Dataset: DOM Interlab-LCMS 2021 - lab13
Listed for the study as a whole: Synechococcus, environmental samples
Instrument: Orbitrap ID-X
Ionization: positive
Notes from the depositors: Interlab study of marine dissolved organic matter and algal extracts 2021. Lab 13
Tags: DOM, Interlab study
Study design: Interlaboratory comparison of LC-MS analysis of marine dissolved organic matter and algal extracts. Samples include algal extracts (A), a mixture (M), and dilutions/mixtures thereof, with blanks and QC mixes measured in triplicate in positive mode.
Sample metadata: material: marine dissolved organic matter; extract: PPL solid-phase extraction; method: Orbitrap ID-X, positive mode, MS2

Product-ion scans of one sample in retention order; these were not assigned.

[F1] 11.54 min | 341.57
strong (>30%): 149.24 229.39 247.41 275.44 279.47 293.47 325.52
medium (5-30%): 95.18 107.19 109.21 173.54 191.30 201.36 257.41 311.49 341.51
weak (<5%): 113.96

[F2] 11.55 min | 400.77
strong (>30%): 157.28 270.55 400.78
medium (5-30%): 88.16 95.18 99.14 107.19 109.21 121.22 149.24 173.55 181.30 201.31 271.55 283.54 383.60 400.61 400.74

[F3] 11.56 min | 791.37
strong (>30%): 117.21 175.31 233.41 791.37
medium (5-30%): 115.19 118.21 139.98 152.12 158.27 158.59 159.10 166.25 173.29 173.54 173.55 216.52 291.51 317.32 349.60 367.18 410.26 471.37 514.64 597.13 774.33 775.33
weak (<5%): 102.19

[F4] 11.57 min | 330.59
strong (>30%): 81.15 95.18 109.21 121.22 135.25 217.41 235.44 263.46 281.49
medium (5-30%): 107.19 123.24 139.25 146.85 147.26 205.08 271.44 299.46 313.55

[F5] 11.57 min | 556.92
strong (>30%): 73.14 145.23
medium (5-30%): 87.13 89.15 133.22 146.23 173.54 203.33 279.37 327.53 371.60 556.92 557.00
weak (<5%): 81.15 92.07 93.16 109.17 109.21 110.03 270.55 347.86 381.72 453.67 455.30 457.67 489.77 507.76 525.80 556.81 556.85 556.88

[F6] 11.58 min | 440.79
strong (>30%): 115.23 117.21 173.33 423.75
medium (5-30%): 89.15 95.18 109.21 121.22 123.20 133.22 146.84 146.85 163.24 174.33 231.42 233.41 373.57 391.60 409.61 424.76 440.79
weak (<5%): 405.67

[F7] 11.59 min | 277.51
strong (>30%): 57.13 71.16 89.15 151.25
medium (5-30%): 85.19 130.22 133.22 157.26 171.29 199.35 245.40 277.45 277.49
weak (<5%): 69.14 95.89 99.03 107.18 217.37 223.84 224.80

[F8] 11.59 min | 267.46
strong (>30%): 81.15 95.18 235.40 239.44 267.46
medium (5-30%): 57.09 67.12 69.14 93.16 107.19 109.21 121.22 133.23 189.35 207.38 249.43

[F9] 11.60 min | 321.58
strong (>30%): 71.16 89.15 133.22 195.32 280.37 321.52
medium (5-30%): 81.01 81.15 85.19 95.18 107.19 119.20 146.84 146.85 146.86 159.27 188.98 219.35 240.97 261.44 289.47 321.58

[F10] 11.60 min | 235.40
strong (>30%): 95.18 123.20 133.23 189.35 207.38 235.40
medium (5-30%): 81.15 91.14 93.16 107.19 109.21 119.20 137.23 151.26 199.35 217.37
weak (<5%): 62.08 118.11 147.18 150.97 151.97 221.76

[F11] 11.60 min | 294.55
strong (>30%): 71.16 89.15 109.21 149.28 151.25 235.40 263.43 277.51
medium (5-30%): 57.13 69.14 85.19 107.19 133.22 137.23 253.43 277.49

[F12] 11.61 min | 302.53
strong (>30%): 235.40
medium (5-30%): 133.23 189.35 199.35 207.38 217.37 236.41 253.43 267.46 271.46 285.49
weak (<5%): 95.18 109.21 119.20 123.20 151.26

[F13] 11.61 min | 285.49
strong (>30%): 235.40
medium (5-30%): 95.18 109.21 119.20 123.20 133.23 151.26 189.35 199.35 207.38 217.37 253.43 267.46 271.46
weak (<5%): 81.15 137.23

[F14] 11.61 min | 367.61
strong (>30%): 367.61
medium (5-30%): 95.18 101.16 173.55 327.40
weak (<5%): 69.14 107.19 108.88 109.21 111.19 123.24 151.22 159.27 173.54 215.36 277.46 333.54 367.55

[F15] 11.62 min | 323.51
strong (>30%): 323.51
medium (5-30%): 149.24 221.34 277.45 283.47
weak (<5%): 95.18 109.21 121.22 123.24 135.25 173.54 194.29 233.38 291.48 305.51 323.54

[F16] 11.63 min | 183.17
strong (>30%): 114.08 119.09 142.12 155.14
medium (5-30%): 59.99 73.01 123.20 132.11 173.54 173.55 183.17 183.19 183.30 183.37
weak (<5%): 55.11 58.42 77.99 79.91 81.15 82.62 97.42 99.92 104.87 139.60 145.05 160.13

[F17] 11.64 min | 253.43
strong (>30%): 179.32 235.40
medium (5-30%): 67.12 81.15 95.18 119.20 123.20 133.23 151.26 173.54 189.35 193.35 198.28 207.38 221.37 253.43
weak (<5%): 94.11 219.17

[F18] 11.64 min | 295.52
strong (>30%): 109.21 149.28 235.40 263.43
medium (5-30%): 69.14 81.15 95.18 107.19 121.22 133.23 147.26 173.54 189.35 207.34 277.49 295.52

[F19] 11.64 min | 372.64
strong (>30%): 139.18 277.49 305.51 323.54
medium (5-30%): 81.15 95.14 95.18 109.21 119.20 123.20 133.23 146.85 287.49 290.47 291.45 306.52 337.57 355.60 372.73

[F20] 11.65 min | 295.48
strong (>30%): 149.28 235.40 263.42
medium (5-30%): 69.14 95.18 107.19 109.21 119.20 121.22 137.23 147.26 173.54 189.35 207.34 277.49 295.52
weak (<5%): 123.17

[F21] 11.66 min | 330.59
strong (>30%): 69.14 81.15 83.17 95.18 109.21 111.19 121.22 125.22 135.25 143.21 189.30 217.41 235.44 263.46 271.44 281.49

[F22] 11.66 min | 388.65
strong (>30%): 150.20 279.47 289.47 307.49 321.52
medium (5-30%): 95.18 251.45 261.44 280.48 287.39 290.47 305.42 308.50 329.48 339.55 347.53 388.75
weak (<5%): 115.15 132.18

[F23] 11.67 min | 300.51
strong (>30%): 283.47
medium (5-30%): 57.13 71.16 81.15 95.18 107.19 109.21 123.24 165.33 205.36 226.44 233.38 250.44 268.47 268.49 269.42

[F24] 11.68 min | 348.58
strong (>30%): 69.14 83.17 97.20 111.19 125.18 125.22 129.22 143.21 157.24 175.27 189.30 203.33
medium (5-30%): 147.23 157.28 307.49 317.51

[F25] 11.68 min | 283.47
strong (>30%): 57.13 81.15 95.18 107.19 109.21 121.22 123.24 163.31 165.33 173.54 181.34 233.38 251.41 265.48 269.44 283.47

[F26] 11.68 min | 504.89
strong (>30%): 504.89
medium (5-30%): 455.66 487.75 504.80
weak (<5%): 76.11 81.15 95.18 97.16 107.19 119.20 123.20 123.24 133.23 146.86 146.86 157.24 168.94 173.54 181.27 215.32 217.34 227.33 309.45 395.61 438.67 441.70 455.69 464.67 469.72 473.72 487.72 504.76

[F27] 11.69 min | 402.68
strong (>30%): 275.47 321.52 353.58
medium (5-30%): 95.18 109.21 121.22 135.25 167.27 179.28 193.31 257.44 276.48 289.50 303.50 322.53 335.55

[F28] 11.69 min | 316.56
strong (>30%): 267.46
medium (5-30%): 95.18 173.54 182.34 203.38 239.44 249.43 252.42 268.46 270.45 316.63
weak (<5%): 93.16 107.19 109.21 111.19 115.15 147.26

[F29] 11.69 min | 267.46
strong (>30%): 189.35 235.40 267.46
medium (5-30%): 57.09 67.12 81.15 95.18 109.21 119.20 133.23 137.23 147.26 207.38 217.37 239.44 249.43

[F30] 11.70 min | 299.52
strong (>30%): 249.43 267.46
medium (5-30%): 57.09 81.15 95.18 107.19 109.21 133.23 173.54 203.38 231.40 239.44 281.49 283.47 299.50 299.65

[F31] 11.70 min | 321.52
strong (>30%): 321.52
medium (5-30%): 81.15 95.18 107.19 109.21 121.22 147.26 219.36 261.44 271.44 275.47 280.37 289.47 303.50 303.53 321.56
weak (<5%): 146.83 146.85 150.09 174.83 221.21

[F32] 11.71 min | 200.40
strong (>30%): 200.34 200.40
medium (5-30%): 55.99 57.13 63.31 74.17 75.17 88.16 114.19 118.08 124.19 138.12 159.12 159.14 171.27 173.54 173.55
weak (<5%): 54.81 62.09 75.60 96.83 111.01 153.76 155.11

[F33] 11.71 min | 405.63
strong (>30%): 95.18 107.19 133.23 146.85 146.85 161.26 173.54 195.32 211.32 243.40 257.41 299.46 327.48 331.52 357.56 359.54 375.55 391.60
medium (5-30%): 115.15

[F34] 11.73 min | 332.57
strong (>30%): 269.44
medium (5-30%): 121.22 181.34 187.33 223.39 251.41 270.45 283.47
weak (<5%): 95.18 113.17 163.31 195.37 205.36 233.38 255.45 284.48 332.66

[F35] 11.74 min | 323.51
strong (>30%): 263.42 291.45
medium (5-30%): 95.18 109.21 207.31 209.36 249.40 264.43 283.47 291.48 292.45 323.51
weak (<5%): 107.19 123.24 165.33 173.54 283.19

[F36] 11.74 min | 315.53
strong (>30%): 181.34 251.41 267.46 269.44
medium (5-30%): 81.15 95.18 97.16 113.17 121.22 163.31 187.33 215.36 223.39 233.38 239.44 315.51

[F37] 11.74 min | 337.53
strong (>30%): 337.53
medium (5-30%): 69.14 81.15 95.18 107.19 109.21 119.20 121.22 133.23 147.26 173.54 259.43 287.49 305.48 305.51 319.54
weak (<5%): 129.84 130.93 146.84 146.85 276.05

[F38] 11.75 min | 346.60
strong (>30%): 95.18 109.21 251.45 297.50
medium (5-30%): 67.12 81.15 83.17 113.21 123.24 125.18 129.22 143.21 159.26 173.29 237.42 265.44

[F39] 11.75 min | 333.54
strong (>30%): 165.22 173.54 252.42 270.45 284.48
medium (5-30%): 81.15 95.18 121.22 182.34 224.39 251.30 251.41 269.44 301.45 301.48 315.51 333.54 333.66

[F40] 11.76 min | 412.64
strong (>30%): 115.19 149.21 163.24 229.37
medium (5-30%): 97.20 105.14 125.22 150.21 173.54 215.34 230.38 331.52 345.55 349.48 363.54 363.58 381.58
